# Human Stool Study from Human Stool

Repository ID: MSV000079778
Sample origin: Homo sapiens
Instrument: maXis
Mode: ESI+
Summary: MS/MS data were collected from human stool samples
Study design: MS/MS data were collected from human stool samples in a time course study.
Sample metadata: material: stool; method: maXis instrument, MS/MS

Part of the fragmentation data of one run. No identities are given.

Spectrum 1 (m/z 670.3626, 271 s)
120.0790;2130
125.0631;1588
129.1054;1986
151.0376;2094
182.0838;1931
187.1080;10000
187.1485;2239
211.1380;1859
229.1532;2021
237.1280;1660
244.1305;1949
251.1161;3286
279.1059;2708
303.0853;1823
331.1713;1787
383.1075;2166
408.1711;2346
468.2122;1606
481.2268;1733
495.2826;1949
607.3519;2544
622.0482;1733

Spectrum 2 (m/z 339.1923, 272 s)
122.0638;485
124.0769;515
136.0770;3940
137.0797;326
164.0716;10000
165.0731;970
174.0742;311
182.0815;2405
196.0966;303

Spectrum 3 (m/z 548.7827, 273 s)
110.0708;1102
119.0846;1256
120.0819;2178
125.0723;1770
129.1021;1616
130.0646;1356
136.0771;10000
137.0804;1376
159.0917;2151
230.1151;1155
235.1429;3574
256.1440;3928
257.1473;1270
263.1384;1209
284.1390;1302
305.1613;1904
404.2283;1049
409.2139;1316
416.1934;995
417.7160;3193
418.2153;1964
433.2359;1022

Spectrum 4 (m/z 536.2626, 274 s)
93.0479;1804
110.0719;6958
120.0813;6929
129.1013;4387
136.0758;2539
159.1130;2432
162.0942;2507
166.0643;1804
171.1128;1973
173.1296;2600
185.1658;2385
186.0914;1804
201.1225;3516
207.1128;10000
208.1185;1987
225.0953;2600
235.1181;3059
237.1216;3440
331.1988;1926
353.1607;1896
414.2322;1896
462.2314;2278

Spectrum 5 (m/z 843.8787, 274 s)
120.0807;6153
130.0722;2466
132.0801;3306
136.0765;6451
140.0773;2466
159.0900;10000
187.1067;2819
214.1152;2764
227.1021;2684
386.2394;2846
417.7365;2764
641.3419;2466
694.8824;2439
699.9586;2385
727.6151;3091
791.3296;2846
812.3373;2521
814.6277;2466
832.0683;2359
832.6238;3334
832.8760;3469
843.8851;6611

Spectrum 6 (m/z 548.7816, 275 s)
112.0864;2456
119.0500;1896
120.0801;3672
125.0708;2217
136.0757;10000
156.0789;1815
159.0918;2844
175.1225;1736
191.1182;1855
212.1012;1976
219.1163;1736
229.1532;3606
230.1138;2336
235.1431;2737
256.1440;3726
257.1473;2177
263.1339;1869
268.1391;1882
284.1398;1829
284.1694;1776
417.7156;2269
418.7135;2083

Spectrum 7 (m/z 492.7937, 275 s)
102.0558;5615
110.0712;8105
115.0871;5137
120.0808;3379
129.1023;4338
136.0805;3997
141.0663;3721
155.0818;8975
197.1050;4453
203.1388;3425
215.1404;7217
216.0929;4453
225.1709;6025
227.1708;4292
242.1943;4019
244.0920;5000
253.1657;7603
256.1295;3950
284.1231;10000
324.2269;4109
383.2762;4565
468.3645;7832

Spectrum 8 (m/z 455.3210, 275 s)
110.0717;908
116.0704;2086
117.0591;869
120.0806;2445
129.0683;1398
136.0703;1766
158.1018;1078
159.0928;1068
196.1130;988
197.1304;858
199.1126;869
199.1792;10000
200.1818;2625
215.1373;1716
227.1740;7144
229.1556;2874
230.1575;878
233.1383;988
243.1174;888
273.1148;938
283.1463;1038
326.7000;869

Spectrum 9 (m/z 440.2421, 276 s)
103.0561;3130
108.0830;2644
110.0714;2661
120.0811;10000
126.0915;2035
147.0748;2065
157.1329;8716
162.0893;1877
185.1261;3975
201.1233;1971
211.0909;2050
215.1351;3865
223.1119;2457
226.1155;2661
227.1041;3240
243.1289;2144
251.1151;6685
269.1201;7466
270.1297;3005
286.1517;3772
389.2020;1909
399.2357;1877

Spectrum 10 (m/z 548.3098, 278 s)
110.0718;5391
120.0817;10000
129.1056;3792
132.1014;6250
136.0791;6782
141.1003;3196
143.1214;4446
155.0829;3770
159.0928;4202
169.0627;3423
187.1059;5879
201.1267;3320
209.1067;3176
212.1025;6660
223.1549;4446
253.0973;4897
286.1395;3176
297.1582;5347
324.1665;4202
325.1515;4651
342.1720;5635
438.2382;3298

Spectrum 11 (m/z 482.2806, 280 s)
118.0862;2637
120.0804;3889
129.1027;2803
155.0799;1743
156.0762;1669
183.1128;2727
184.1075;3816
186.1240;5068
188.1436;1654
189.1234;2520
197.1282;2012
209.0925;2429
212.1039;10000
212.1425;1952
213.1075;3486
214.1187;6157
240.1233;1863
280.1688;1699
325.1883;2920
338.1746;2026
342.2041;2325
386.1725;1982

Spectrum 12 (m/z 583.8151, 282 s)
110.0727;2390
120.0805;3862
141.1035;2103
155.0772;2026
169.0976;6519
172.1057;2046
173.0999;2198
187.1079;2198
199.1784;3213
203.1411;1931
209.1037;10000
229.1559;3118
243.1062;1951
298.1439;2218
300.1927;4456
322.1906;2561
323.1859;2410
325.1548;2123
394.1420;2123
410.7094;1951
450.1201;2734
490.2800;2888
